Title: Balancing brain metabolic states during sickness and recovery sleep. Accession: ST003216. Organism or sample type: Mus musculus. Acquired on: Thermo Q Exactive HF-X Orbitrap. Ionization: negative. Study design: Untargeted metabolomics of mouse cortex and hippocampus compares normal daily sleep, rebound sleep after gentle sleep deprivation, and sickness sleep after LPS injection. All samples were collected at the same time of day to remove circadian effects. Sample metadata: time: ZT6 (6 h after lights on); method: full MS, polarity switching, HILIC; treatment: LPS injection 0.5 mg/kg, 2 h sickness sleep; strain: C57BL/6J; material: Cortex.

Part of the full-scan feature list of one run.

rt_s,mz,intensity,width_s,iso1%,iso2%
182,145.052,1.9e6,4,-,-
182,133.052,1.9e6,4,-,-
182,148.051,1.7e6,4,-,-
182,163.062,1.7e6,4,-,-
182,134.036,1.7e6,4,-,-
182,131.036,1.7e6,4,-,-
182,120.056,1.6e6,4,-,-
182,147.067,1.5e6,4,-,-
182,157.052,1.5e6,6,-,-
182,136.051,1.4e6,4,-,-
182,171.067,1.4e6,6,-,-
182,122.036,1.3e6,4,-,-
182,130.041,1.2e6,4,-,-
182,159.067,1.2e6,7,-,-
182,175.062,1.1e6,6,-,-
182,150.067,1.1e6,4,-,-
182,118.041,1.0e6,4,-,-
182,177.078,8.4e5,4,-,-
182,202.073,7.4e5,3,-,-
182,105.045,6.6e5,4,-,-
182,190.073,5.1e5,3,-,-
182,161.047,4.8e5,3,-,-
182,184.062,4.8e5,4,-,-
182,160.051,4.4e5,4,-,-
182,174.078,4.3e5,4,-,-
182,144.056,4.0e5,3,-,-
182,210.078,4.0e5,3,-,-
182,228.089,3.7e5,4,-,-
182,135.056,3.5e5,3,-,-
182,214.073,3.5e5,3,-,-
182,164.046,3.2e5,3,-,-
182,151.062,3.1e5,3,-,-
182,166.062,3.1e5,4,-,-
182,158.072,3.0e5,3,-,-
182,178.062,3.0e5,3,-,-
182,150.030,3.0e5,3,-,-
182,204.089,2.9e5,3,-,-
183,166.017,1.8e6,7,-,-
187,143.107,3.6e6,8,-,-
187,73.029,3.1e6,7,-,-
